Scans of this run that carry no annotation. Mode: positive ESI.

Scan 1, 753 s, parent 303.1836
<peaks>
79.053; 105
81.069; 160
91.052; 89
95.085; 224
105.070; 225
109.101; 153
121.101; 94
133.065; 999
134.068; 117
153.127; 108
</peaks>

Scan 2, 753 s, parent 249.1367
<peaks>
83.050; 73
85.064; 280
93.069; 151
95.012; 999
96.015; 75
99.044; 250
105.071; 66
121.101; 233
147.081; 67
165.090; 154
</peaks>

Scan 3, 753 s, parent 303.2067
<peaks>
69.069; 232
81.070; 262
95.086; 268
105.070; 422
107.085; 202
109.100; 359
119.084; 190
133.065; 999
133.101; 225
161.130; 179
</peaks>

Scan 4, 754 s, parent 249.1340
<peaks>
83.048; 92
85.064; 316
91.053; 57
93.069; 106
95.013; 999
99.043; 243
105.070; 77
121.101; 244
147.082; 83
165.089; 149
</peaks>

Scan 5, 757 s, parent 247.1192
<peaks>
83.048; 366
85.065; 303
93.071; 177
95.013; 999
99.044; 373
105.068; 98
121.100; 305
147.080; 72
165.092; 145
167.069; 66
</peaks>

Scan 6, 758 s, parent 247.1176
<peaks>
83.049; 498
85.065; 239
93.072; 92
95.013; 999
99.043; 300
105.069; 85
109.065; 55
121.101; 226
147.080; 58
165.091; 167
</peaks>

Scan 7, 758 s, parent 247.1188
<peaks>
71.050; 54
79.053; 51
83.049; 526
85.065; 285
93.068; 83
95.012; 999
99.043; 206
119.083; 53
121.101; 242
165.091; 121
</peaks>

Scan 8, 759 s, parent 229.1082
<peaks>
85.068; 56
91.055; 92
93.068; 126
95.013; 999
105.070; 120
121.101; 306
168.117; 54
</peaks>

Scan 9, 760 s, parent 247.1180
<peaks>
71.047; 42
83.049; 480
85.065; 225
93.069; 108
95.013; 999
99.044; 218
105.068; 63
121.100; 245
147.079; 59
165.090; 161
</peaks>

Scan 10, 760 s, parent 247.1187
<peaks>
71.048; 48
83.049; 435
84.050; 43
85.064; 293
93.069; 114
95.013; 999
99.044; 236
105.069; 48
121.101; 228
165.091; 124
</peaks>

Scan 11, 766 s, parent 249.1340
<peaks>
83.048; 60
85.065; 338
93.070; 161
95.013; 999
96.017; 76
99.044; 191
121.101; 312
149.059; 89
165.091; 169
167.072; 63
</peaks>

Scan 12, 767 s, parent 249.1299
<peaks>
83.050; 121
85.063; 309
93.071; 152
95.012; 999
96.015; 75
99.044; 284
105.069; 83
121.101; 267
165.091; 119
167.071; 63
</peaks>

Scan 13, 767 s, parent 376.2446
<peaks>
208.134; 409
209.133; 365
292.199; 907
292.248; 341
293.182; 658
302.194; 999
302.244; 317
358.255; 346
</peaks>

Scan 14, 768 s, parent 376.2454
<peaks>
108.043; 119
209.126; 589
210.113; 146
218.127; 144
275.182; 294
292.201; 773
293.189; 525
302.180; 999
303.200; 164
358.247; 183
</peaks>

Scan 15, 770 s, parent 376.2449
<peaks>
209.126; 356
210.121; 91
218.129; 102
275.176; 140
292.200; 616
293.187; 559
294.186; 125
302.184; 999
303.188; 182
358.244; 221
</peaks>

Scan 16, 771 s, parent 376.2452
<peaks>
209.128; 305
210.133; 83
218.133; 78
275.175; 104
292.200; 832
293.188; 575
294.194; 87
302.187; 999
303.188; 226
358.246; 123
</peaks>

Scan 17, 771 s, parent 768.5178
<peaks>
376.258; 999
376.460; 27
377.263; 218
393.284; 915
394.281; 245
395.288; 58
</peaks>

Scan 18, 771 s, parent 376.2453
<peaks>
209.128; 333
210.128; 56
218.128; 99
275.169; 128
292.201; 569
293.190; 544
294.189; 130
302.185; 999
303.189; 191
358.254; 200
</peaks>

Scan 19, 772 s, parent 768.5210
<peaks>
342.264; 32
376.258; 999
377.263; 305
378.288; 76
393.285; 895
394.283; 218
395.293; 79
</peaks>

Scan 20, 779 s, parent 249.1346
<peaks>
83.049; 714
85.064; 328
93.069; 97
95.013; 999
99.044; 219
109.064; 74
121.101; 230
147.080; 77
151.074; 230
165.090; 177
</peaks>

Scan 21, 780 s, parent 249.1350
<peaks>
81.033; 90
83.049; 999
85.064; 294
93.070; 93
95.012; 867
99.044; 218
105.069; 90
109.064; 117
121.100; 202
151.075; 380
</peaks>

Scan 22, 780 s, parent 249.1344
<peaks>
83.049; 999
84.052; 56
85.064; 143
95.013; 508
99.044; 109
105.071; 64
109.067; 69
121.102; 109
151.075; 311
165.091; 62
</peaks>

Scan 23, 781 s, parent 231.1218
<peaks>
81.068; 123
83.049; 745
84.051; 102
91.054; 163
93.070; 318
95.014; 999
96.015; 101
105.069; 136
121.101; 410
123.043; 104
</peaks>

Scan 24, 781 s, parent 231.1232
<peaks>
77.039; 78
83.049; 999
84.056; 83
93.070; 233
95.012; 928
105.070; 117
119.082; 71
121.102; 191
147.084; 66
189.100; 74
</peaks>

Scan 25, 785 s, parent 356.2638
<peaks>
109.102; 101
123.115; 72
133.099; 208
147.113; 308
161.128; 90
173.129; 96
209.154; 102
257.194; 113
303.229; 999
304.234; 143
</peaks>

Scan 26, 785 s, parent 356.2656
<peaks>
109.101; 148
133.101; 217
147.116; 270
153.126; 130
161.130; 95
173.132; 91
195.138; 87
209.153; 221
303.234; 999
304.235; 324
</peaks>

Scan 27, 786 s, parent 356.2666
<peaks>
93.068; 188
95.086; 211
133.100; 295
147.114; 369
161.133; 142
195.142; 129
209.152; 123
285.212; 123
303.232; 999
304.238; 352
</peaks>

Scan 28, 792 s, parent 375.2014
<peaks>
67.053; 262
83.049; 727
95.049; 999
113.096; 252
191.144; 282
201.129; 705
292.199; 517
293.191; 296
302.188; 284
315.192; 722
</peaks>

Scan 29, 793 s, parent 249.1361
<peaks>
81.033; 56
83.049; 999
85.065; 135
93.070; 73
95.013; 535
99.044; 146
109.065; 62
121.101; 117
151.076; 324
165.090; 100
</peaks>

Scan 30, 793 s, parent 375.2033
<peaks>
67.054; 217
83.049; 539
95.048; 999
113.095; 167
191.145; 167
201.126; 470
292.206; 158
297.177; 120
302.184; 116
315.195; 246
</peaks>

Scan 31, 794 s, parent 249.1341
<peaks>
83.049; 999
85.065; 140
93.071; 99
95.013; 615
99.044; 126
105.070; 71
109.064; 70
121.100; 125
151.075; 324
165.090; 71
</peaks>

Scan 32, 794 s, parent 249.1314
<peaks>
81.033; 63
83.049; 999
85.065; 211
93.070; 99
95.013; 709
99.044; 186
109.063; 58
121.101; 203
151.076; 298
165.091; 97
</peaks>

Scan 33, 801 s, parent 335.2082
<peaks>
81.069; 291
163.076; 999
165.089; 326
177.092; 302
201.127; 549
219.135; 463
271.203; 404
289.212; 599
299.199; 644
317.212; 369
</peaks>

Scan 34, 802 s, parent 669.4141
<peaks>
287.175; 48
317.212; 113
335.222; 999
336.224; 255
337.231; 96
</peaks>

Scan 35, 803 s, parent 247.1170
<peaks>
83.049; 290
85.065; 276
93.071; 120
95.013; 999
99.043; 250
105.070; 45
121.100; 261
147.082; 46
165.090; 122
167.070; 53
</peaks>

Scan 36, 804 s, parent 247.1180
<peaks>
83.049; 336
85.065; 230
93.069; 116
95.012; 999
99.044; 179
105.068; 59
121.101; 227
147.080; 43
165.090; 144
167.068; 60
</peaks>

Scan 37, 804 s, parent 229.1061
<peaks>
79.055; 90
81.070; 223
83.051; 152
93.069; 222
93.086; 152
95.014; 999
109.062; 75
119.083; 110
121.060; 73
121.099; 467
</peaks>

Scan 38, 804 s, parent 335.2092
<peaks>
95.085; 193
125.060; 239
163.074; 999
177.090; 242
201.126; 307
219.139; 454
271.203; 253
289.214; 326
299.199; 500
317.211; 285
</peaks>

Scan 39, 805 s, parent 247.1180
<peaks>
79.055; 45
83.049; 379
85.064; 323
93.069; 121
95.012; 999
99.045; 241
105.069; 48
121.100; 240
147.080; 70
165.092; 124
</peaks>

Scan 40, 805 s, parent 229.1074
<peaks>
79.056; 52
81.067; 61
91.056; 57
93.071; 310
95.014; 999
95.061; 51
105.069; 67
109.061; 59
119.088; 68
121.101; 214
</peaks>

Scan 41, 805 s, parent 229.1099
<peaks>
69.067; 71
79.052; 91
81.070; 95
91.053; 67
93.069; 228
95.013; 999
105.068; 111
109.066; 71
121.101; 233
129.073; 67
</peaks>

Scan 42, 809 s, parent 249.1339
<peaks>
83.050; 114
85.064; 236
93.069; 110
95.013; 999
96.016; 43
99.044; 214
105.068; 45
121.101; 193
147.079; 55
165.091; 136
</peaks>

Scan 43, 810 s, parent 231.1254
<peaks>
69.068; 59
79.054; 138
81.066; 164
91.056; 94
93.070; 228
95.012; 999
96.013; 86
105.071; 100
119.085; 60
121.101; 376
</peaks>

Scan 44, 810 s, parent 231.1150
<peaks>
81.066; 75
83.047; 84
91.054; 145
93.070; 204
95.013; 999
105.070; 140
106.075; 75
119.084; 98
121.101; 317
129.067; 69
</peaks>

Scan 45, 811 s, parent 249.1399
<peaks>
83.049; 78
85.065; 258
93.070; 119
95.013; 999
96.016; 65
99.044; 211
105.069; 55
121.101; 274
147.081; 61
165.092; 121
</peaks>

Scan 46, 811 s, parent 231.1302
<peaks>
77.038; 70
81.070; 79
85.066; 54
91.055; 67
93.069; 339
95.013; 999
105.068; 110
107.081; 46
121.101; 342
171.107; 56
</peaks>

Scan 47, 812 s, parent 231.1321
<peaks>
81.070; 60
83.050; 55
91.054; 130
93.070; 211
95.013; 999
95.049; 54
96.018; 96
105.068; 81
119.086; 95
121.101; 288
</peaks>

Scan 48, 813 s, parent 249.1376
<peaks>
83.049; 70
85.064; 291
93.069; 99
95.012; 999
99.044; 225
105.070; 59
121.102; 275
147.079; 53
165.091; 146
167.069; 52
</peaks>

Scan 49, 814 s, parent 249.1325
<peaks>
83.050; 70
85.064; 296
93.070; 104
95.013; 999
96.015; 75
99.044; 231
105.072; 55
121.101; 311
147.082; 46
165.093; 135
</peaks>

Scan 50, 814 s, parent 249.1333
<peaks>
83.050; 74
85.064; 313
93.070; 118
95.012; 999
96.016; 46
99.045; 243
105.068; 57
121.101; 257
147.079; 57
165.091; 148
</peaks>

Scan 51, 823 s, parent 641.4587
<peaks>
133.101; 341
134.103; 36
153.126; 159
171.139; 242
275.233; 35
285.220; 51
303.231; 999
304.241; 237
305.229; 46
321.231; 40
</peaks>

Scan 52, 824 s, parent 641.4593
<peaks>
133.101; 325
153.126; 142
171.138; 300
172.138; 40
275.240; 43
285.220; 49
286.221; 41
303.231; 999
304.234; 174
321.246; 37
</peaks>

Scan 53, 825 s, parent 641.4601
<peaks>
91.055; 34
133.100; 448
134.107; 50
153.128; 141
171.137; 288
275.237; 33
285.220; 52
303.231; 999
304.237; 211
321.239; 39
</peaks>

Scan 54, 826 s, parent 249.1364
<peaks>
85.065; 259
93.070; 107
95.013; 999
96.016; 63
99.044; 213
105.070; 65
121.101; 283
147.081; 53
165.091; 144
167.070; 49
</peaks>

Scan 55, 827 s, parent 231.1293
<peaks>
79.054; 110
81.070; 62
91.056; 63
93.070; 229
95.013; 999
96.017; 76
105.070; 82
109.099; 46
119.085; 48
121.101; 313
</peaks>

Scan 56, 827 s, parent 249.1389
<peaks>
71.048; 57
83.050; 48
85.065; 258
93.070; 102
95.013; 999
99.044; 206
105.070; 50
121.101; 231
147.080; 48
165.092; 125
</peaks>

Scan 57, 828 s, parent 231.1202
<peaks>
79.053; 130
81.068; 52
91.054; 109
93.069; 238
95.012; 999
96.014; 89
105.070; 124
107.050; 46
109.063; 60
121.102; 276
</peaks>

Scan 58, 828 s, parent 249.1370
<peaks>
83.049; 62
85.064; 325
93.070; 103
95.013; 999
96.016; 61
99.044; 260
105.070; 49
121.100; 276
165.090; 176
167.071; 52
</peaks>

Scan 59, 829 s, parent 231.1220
<peaks>
79.055; 62
81.034; 36
81.069; 63
93.069; 191
95.013; 999
96.019; 52
105.068; 119
121.101; 290
122.102; 89
159.074; 39
</peaks>

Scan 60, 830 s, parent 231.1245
<peaks>
79.055; 76
83.048; 46
91.054; 138
93.072; 176
95.013; 999
96.015; 55
105.071; 170
109.066; 47
121.101; 328
133.082; 48
</peaks>

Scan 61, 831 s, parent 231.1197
<peaks>
77.036; 69
79.052; 150
81.068; 163
91.055; 131
93.070; 287
95.013; 999
105.069; 302
119.084; 128
121.100; 414
145.103; 75
</peaks>

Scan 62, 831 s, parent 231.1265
<peaks>
69.073; 59
79.055; 64
81.069; 102
91.054; 85
93.072; 194
95.013; 999
105.070; 261
119.085; 56
121.100; 206
133.102; 64
</peaks>

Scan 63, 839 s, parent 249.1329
<peaks>
83.049; 48
85.065; 296
93.070; 114
95.013; 999
99.045; 208
105.069; 54
121.101; 267
147.081; 46
165.091; 141
167.070; 43
</peaks>

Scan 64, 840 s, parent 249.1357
<peaks>
83.049; 52
85.064; 292
93.070; 93
95.013; 999
96.015; 59
99.044; 210
105.070; 46
121.101; 264
147.081; 47
165.091; 141
</peaks>

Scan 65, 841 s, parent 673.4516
<peaks>
273.222; 36
291.233; 102
319.225; 999
320.229; 215
321.230; 25
337.234; 39
</peaks>

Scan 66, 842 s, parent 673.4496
<peaks>
273.221; 32
291.230; 105
319.226; 999
320.229; 181
337.234; 31
</peaks>

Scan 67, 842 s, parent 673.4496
<peaks>
273.221; 34
291.231; 107
319.226; 999
320.229; 203
337.235; 29
</peaks>

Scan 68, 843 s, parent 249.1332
<peaks>
83.049; 47
85.065; 276
93.069; 104
95.013; 999
96.016; 44
99.044; 217
105.070; 49
121.101; 235
147.079; 57
165.091; 140
</peaks>

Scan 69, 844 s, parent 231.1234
<peaks>
79.054; 66
81.070; 86
91.055; 84
93.069; 154
95.012; 999
96.017; 61
105.070; 105
109.065; 48
121.101; 284
122.103; 32
</peaks>

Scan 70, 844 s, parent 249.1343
<peaks>
85.064; 280
93.070; 96
95.012; 999
96.016; 44
99.044; 219
105.069; 51
121.101; 236
147.080; 55
165.091; 124
167.071; 47
</peaks>

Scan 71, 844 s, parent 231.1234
<peaks>
77.039; 47
79.054; 72
81.070; 79
85.064; 44
91.052; 66
93.069; 227
95.013; 999
96.017; 43
105.070; 89
121.101; 305
</peaks>

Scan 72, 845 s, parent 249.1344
<peaks>
83.048; 43
85.064; 290
93.069; 104
95.013; 999
99.044; 214
105.070; 47
121.101; 234
147.080; 44
165.091; 135
167.070; 44
</peaks>

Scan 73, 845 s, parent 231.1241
<peaks>
79.054; 87
81.071; 55
91.054; 55
93.070; 263
95.012; 999
96.015; 49
105.071; 127
109.063; 47
119.084; 56
121.101; 349
</peaks>

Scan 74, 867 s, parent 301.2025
<peaks>
81.069; 109
91.053; 234
93.070; 89
95.084; 212
107.084; 80
109.099; 87
131.086; 999
132.089; 107
133.100; 158
147.117; 94
</peaks>

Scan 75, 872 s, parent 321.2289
<peaks>
81.070; 567
93.070; 922
95.085; 807
119.084; 500
121.101; 747
133.102; 999
135.117; 673
147.116; 490
163.145; 389
259.241; 462
</peaks>

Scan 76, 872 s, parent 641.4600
<peaks>
93.069; 39
133.100; 35
285.220; 22
303.231; 999
304.231; 233
305.247; 75
321.242; 113
</peaks>

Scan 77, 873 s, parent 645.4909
<peaks>
259.236; 30
277.252; 53
303.229; 94
304.234; 45
305.246; 999
306.252; 183
323.256; 191
324.261; 39
591.470; 48
609.480; 54
</peaks>

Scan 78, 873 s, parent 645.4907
<peaks>
259.242; 34
277.251; 59
303.232; 53
305.247; 999
306.250; 201
323.257; 251
324.261; 52
591.477; 54
609.488; 64
610.493; 32
</peaks>

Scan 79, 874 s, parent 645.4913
<peaks>
259.242; 28
277.251; 48
303.231; 31
305.247; 999
306.250; 184
323.256; 209
324.262; 47
591.477; 57
609.482; 63
610.487; 27
</peaks>

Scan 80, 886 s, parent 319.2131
<peaks>
81.069; 472
107.085; 445
109.066; 672
119.084; 456
121.099; 432
131.084; 999
133.100; 439
145.102; 899
159.116; 420
301.217; 630
</peaks>

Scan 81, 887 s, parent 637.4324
<peaks>
131.087; 66
255.217; 56
273.188; 59
283.203; 71
301.215; 999
302.220; 178
303.229; 96
317.207; 58
319.226; 706
320.226; 155
</peaks>

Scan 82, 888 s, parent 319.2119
<peaks>
81.069; 421
107.085; 472
109.064; 612
119.086; 400
131.084; 785
133.101; 400
145.100; 999
149.098; 354
273.222; 404
301.216; 933
</peaks>

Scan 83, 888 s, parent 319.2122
<peaks>
95.085; 488
105.069; 437
107.087; 424
109.064; 603
119.086; 475
131.086; 923
133.102; 391
145.101; 999
159.118; 460
301.215; 986
</peaks>

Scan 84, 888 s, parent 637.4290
<peaks>
131.086; 47
133.099; 22
149.091; 20
273.202; 42
283.209; 54
301.217; 999
302.218; 203
303.230; 46
319.227; 800
320.229; 186
</peaks>

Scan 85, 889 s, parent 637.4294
<peaks>
283.209; 46
301.215; 999
302.220; 203
303.229; 28
319.226; 749
320.230; 148
321.235; 28
</peaks>

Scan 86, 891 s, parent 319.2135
<peaks>
95.085; 360
107.085; 462
109.065; 546
119.086; 330
131.085; 697
133.101; 410
145.102; 765
149.097; 333
159.116; 372
301.216; 999
</peaks>

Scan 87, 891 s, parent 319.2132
<peaks>
81.069; 344
95.085; 378
107.085; 492
109.064; 669
119.085; 403
131.086; 728
133.102; 400
145.101; 961
159.117; 705
301.215; 999
</peaks>

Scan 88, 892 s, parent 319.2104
<peaks>
107.086; 407
109.064; 472
119.086; 452
121.101; 328
131.085; 570
133.101; 392
145.102; 690
159.116; 330
273.218; 305
301.214; 999
</peaks>

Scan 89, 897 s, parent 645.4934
<peaks>
135.118; 170
163.145; 81
195.141; 75
209.154; 103
287.234; 301
288.248; 71
304.241; 71
305.248; 999
306.257; 198
321.231; 72
</peaks>

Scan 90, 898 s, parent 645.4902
<peaks>
135.118; 86
149.130; 65
195.137; 57
209.153; 87
269.225; 71
287.236; 410
288.240; 87
303.227; 68
305.245; 999
306.250; 211
</peaks>

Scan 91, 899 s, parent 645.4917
<peaks>
135.116; 99
149.130; 50
163.148; 41
195.139; 63
209.154; 77
269.220; 51
287.237; 376
288.240; 98
305.247; 999
306.249; 195
</peaks>

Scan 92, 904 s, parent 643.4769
<peaks>
133.100; 270
135.116; 115
149.131; 60
209.155; 83
269.222; 54
287.237; 421
288.233; 63
303.237; 254
305.247; 999
306.247; 111
</peaks>

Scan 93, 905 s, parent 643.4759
<peaks>
133.102; 999
134.104; 143
135.116; 132
169.123; 186
171.141; 91
287.237; 167
303.233; 720
304.235; 160
305.247; 550
306.249; 81
</peaks>

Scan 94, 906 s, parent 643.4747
<peaks>
133.102; 999
134.105; 127
135.117; 50
153.129; 47
169.123; 201
170.123; 46
171.139; 79
303.232; 685
304.235; 196
305.250; 124
</peaks>

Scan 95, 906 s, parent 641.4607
<peaks>
93.071; 24
133.101; 999
134.104; 86
135.117; 47
153.129; 40
169.122; 216
170.127; 25
171.138; 86
303.231; 967
304.235; 169
</peaks>

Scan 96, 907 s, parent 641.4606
<peaks>
93.070; 22
133.101; 999
134.104; 100
135.117; 40
153.126; 40
169.122; 235
171.138; 63
303.230; 950
304.234; 187
321.241; 21
</peaks>

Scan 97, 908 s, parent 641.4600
<peaks>
93.069; 26
133.101; 999
134.104; 90
135.116; 49
153.126; 46
169.122; 189
171.137; 64
303.232; 905
304.234; 185
321.243; 26
</peaks>

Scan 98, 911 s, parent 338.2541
<peaks>
93.073; 56
95.086; 135
105.069; 46
109.099; 79
133.101; 999
134.104; 109
135.115; 40
153.126; 108
161.137; 55
303.236; 97
</peaks>

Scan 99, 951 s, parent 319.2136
<peaks>
69.069; 208
81.069; 120
95.084; 186
109.100; 157
131.085; 216
133.105; 173
147.117; 132
149.094; 999
151.074; 202
191.104; 148
</peaks>

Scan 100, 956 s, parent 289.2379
<peaks>
81.068; 460
93.068; 243
95.086; 341
105.069; 309
133.101; 999
145.102; 445
147.115; 218
161.133; 249
175.143; 219
187.148; 492
</peaks>

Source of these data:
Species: Eremophila rotundifolia
Instrument: micrOTOF-Q II
Preparation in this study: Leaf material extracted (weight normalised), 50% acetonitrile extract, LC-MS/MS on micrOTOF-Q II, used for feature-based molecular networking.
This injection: material: leaf extract; phylogenetic clade: h11; setting: eremean
Dataset: Plant tribe Myoporeae: 291 species and subspecies
Tags: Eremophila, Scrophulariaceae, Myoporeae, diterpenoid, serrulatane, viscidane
